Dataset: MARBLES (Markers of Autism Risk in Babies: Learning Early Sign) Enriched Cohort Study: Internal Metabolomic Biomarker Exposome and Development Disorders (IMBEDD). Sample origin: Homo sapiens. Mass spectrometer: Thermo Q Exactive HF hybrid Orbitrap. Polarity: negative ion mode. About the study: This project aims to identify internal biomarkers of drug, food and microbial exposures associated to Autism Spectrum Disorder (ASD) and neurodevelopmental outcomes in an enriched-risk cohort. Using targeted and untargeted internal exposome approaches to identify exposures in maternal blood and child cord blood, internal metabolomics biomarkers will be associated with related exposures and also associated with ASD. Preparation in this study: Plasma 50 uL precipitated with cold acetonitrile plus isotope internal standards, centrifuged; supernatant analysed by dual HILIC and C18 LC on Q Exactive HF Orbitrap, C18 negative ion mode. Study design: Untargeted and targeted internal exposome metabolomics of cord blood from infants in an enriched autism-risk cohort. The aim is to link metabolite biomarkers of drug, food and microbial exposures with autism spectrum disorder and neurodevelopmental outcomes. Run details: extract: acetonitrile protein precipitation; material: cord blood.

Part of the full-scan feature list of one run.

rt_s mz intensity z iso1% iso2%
40 160.916 2.3e6 - - -
40 336.789 1.6e6 - - -
40 334.791 1.2e6 - - -
40 300.749 1.0e6 - - -
40 522.225 8.2e5 - - -
40 474.625 7.1e5 - - -
40 396.744 5.6e5 - - -
41 220.871 2.7e6 - - -
41 213.086 2.4e6 2 31 -
41 344.820 1.1e6 - - -
41 94.942 8.3e5 - - -
41 189.012 7.8e5 - - -
41 350.766 7.8e5 - - -
41 144.968 7.4e5 - - -
41 89.030 6.7e5 - - -
41 348.814 6.1e5 - - -
41 410.721 6.0e5 - - -
41 162.996 5.8e5 - - -
41 330.888 5.8e5 - - -
41 147.987 5.1e5 - - -
41 164.513 5.1e5 - - -
41 238.842 5.1e5 - - -
41 478.708 4.9e5 - - -
41 103.040 1.0e7 - - -
41 218.874 2.7e6 - - -
41 294.804 2.2e6 - - -
41 240.083 1.8e6 - - -
41 160.999 1.8e6 - - -
41 292.807 1.5e6 - - -
41 352.763 1.4e6 - - -
41 272.929 1.3e6 - - -
41 236.845 1.1e6 - - -
41 296.801 1.1e6 - - -
41 247.073 9.6e5 - - -
41 214.971 9.1e5 - - -
41 131.071 8.4e5 - - -
41 244.973 5.5e5 - - -
41 666.776 5.2e5 - - -
41 368.737 4.4e5 - - -
41 176.890 4.3e5 - - -
41 404.776 4.1e5 - - -
41 596.624 3.9e5 - - -
41 279.614 5.3e6 - - -
41 368.126 2.9e6 - - -
41 399.149 1.9e6 1 26 -
41 234.848 9.7e5 - - -
41 354.760 8.9e5 - - -
41 362.791 8.5e5 - - -
41 273.080 7.8e5 - - -
41 290.856 7.4e5 - - -
41 332.885 6.7e5 - - -
41 454.703 5.9e5 - - -
41 470.677 5.5e5 - - -
41 129.056 4.0e7 1 7 -
41 214.094 1.4e7 2 21 -
41 303.109 3.4e6 - - -
41 116.973 2.8e6 - - -
41 203.083 2.8e6 - - -
41 288.859 2.2e6 - - -
41 302.836 1.3e6 - - -
41 304.833 1.3e6 - - -
41 153.019 1.2e6 - - -
41 188.046 9.6e5 - - -
41 289.040 8.7e5 - - -
41 189.003 8.7e5 - - -
41 381.102 7.1e5 - - -
41 431.191 5.7e5 - - -
41 370.823 5.6e5 - - -
41 420.750 4.1e5 - - -
41 378.765 3.9e5 - - -
42 102.957 1.6e7 - - -
42 104.954 6.0e6 - - -
42 157.012 5.3e6 - - -
42 185.076 4.7e6 - - -
42 115.040 3.3e6 - - -
42 128.053 2.6e6 - - -
42 521.221 2.6e6 - - -
42 172.992 2.5e6 - - -
42 286.862 2.1e6 - - -
42 201.038 1.5e6 - - -
42 117.282 1.4e6 - - -
42 117.301 1.4e6 - - -
42 197.043 1.2e6 - - -
42 346.818 1.2e6 - - -
42 155.071 8.1e5 - - -
42 521.010 7.9e5 - - -
42 282.958 7.3e5 - - -
42 364.788 6.7e5 - - -
42 225.562 6.1e5 - - -
42 184.960 6.1e5 - - -
42 369.118 5.8e5 - - -
42 120.928 5.8e5 - - -
42 578.969 5.4e5 - - -
42 414.805 5.2e5 - - -
42 397.133 4.9e5 - - -
42 275.108 1.7e7 1 3 -
42 269.088 1.3e7 1 10 -
42 260.107 1.3e7 2 31 -
42 367.122 1.2e7 - - -
42 117.280 3.9e6 - - -
42 170.944 2.1e6 - - -
42 230.900 1.7e6 - - -
42 118.931 1.5e6 - - -
42 289.124 1.5e6 - - -
42 274.105 1.3e6 - - -
42 283.103 1.1e6 - - -
42 172.941 9.5e5 - - -
42 287.114 8.9e5 - - -
42 356.846 8.5e5 - - -
42 360.794 7.9e5 - - -
42 401.164 7.1e5 - - -
42 176.010 6.8e5 - - -
42 242.919 6.6e5 - - -
42 315.140 6.6e5 - - -
42 188.986 6.5e5 - - -
42 469.227 6.0e5 - - -
42 372.820 5.5e5 - - -
42 306.830 4.7e5 - - -
42 174.030 4.6e5 - - -
42 300.877 4.5e5 - - -
42 291.037 4.3e5 - - -
42 700.178 3.9e5 - - -
42 187.007 1.2e7 1 10 -
42 212.002 4.0e6 - - -
42 263.131 3.8e6 2 31 -
42 365.107 3.5e6 - - -
42 385.169 2.0e6 - - -
42 171.028 2.0e6 - - -
42 159.103 1.3e6 - - -
42 117.258 1.2e6 - - -
42 288.122 1.0e6 2 30 -
42 328.162 9.9e5 - - -
42 118.970 9.1e5 - - -
42 283.020 9.0e5 - - -
42 354.849 9.0e5 - - -
42 314.861 6.9e5 - - -
42 156.023 6.3e5 - - -
42 261.041 6.1e5 - - -
42 244.916 6.0e5 - - -
42 386.153 5.7e5 - - -
42 430.779 5.7e5 - - -
42 294.101 4.8e5 - - -
42 323.037 4.7e5 - - -
42 257.053 4.2e5 - - -
42 353.105 4.2e5 - - -
42 117.279 3.3e6 - - -
42 228.903 2.4e6 - - -
42 499.028 1.6e6 - - -
42 296.890 1.6e6 - - -
42 117.300 1.4e6 - - -
42 295.112 1.1e6 2 41 -
42 244.877 1.1e6 - - -
42 525.253 8.8e5 - - -
42 246.874 7.8e5 - - -
42 310.906 7.5e5 - - -
42 419.000 6.8e5 - - -
42 268.104 6.4e5 - - -
42 199.007 5.7e5 - - -
42 471.242 5.5e5 - - -
42 364.878 5.4e5 - - -
42 357.029 5.1e5 - - -
42 201.023 4.7e5 - - -
42 308.916 4.5e5 - - -
42 378.894 4.4e5 - - -
42 488.737 4.1e5 - - -
42 366.875 3.9e5 - - -
43 280.116 1.6e6 - - -
43 157.087 1.3e6 - - -
43 298.888 1.2e6 - - -
43 270.120 1.1e6 - - -
43 303.611 9.3e5 - - -
43 240.929 8.3e5 - - -
43 469.103 5.9e5 - - -
43 253.093 5.8e5 - - -
43 215.054 4.9e5 - - -
43 312.903 4.4e5 - - -
43 383.154 5.6e7 1 20 5
43 239.092 2.6e6 1 14 -
43 245.049 2.5e6 - - -
43 130.974 2.1e6 - - -
43 431.211 1.2e6 - - -
43 511.291 1.1e6 - - -
43 312.864 1.0e6 - - -
43 262.123 9.9e5 - - -
43 663.232 8.3e5 - - -
43 261.105 7.3e5 - - -
43 266.963 7.2e5 - - -
43 174.056 6.6e5 - - -
43 425.164 6.4e5 - - -
43 334.951 6.3e5 - - -
43 366.110 6.2e5 - - -
43 222.030 5.7e5 - - -
43 89.030 5.2e5 - - -
43 386.173 5.1e5 - - -
43 528.272 4.7e5 - - -
43 529.284 4.1e5 - - -
43 167.029 3.9e5 - - -
43 415.216 2.0e7 1 24 5
43 413.201 1.1e7 - - -
43 399.185 7.2e6 1 22 -
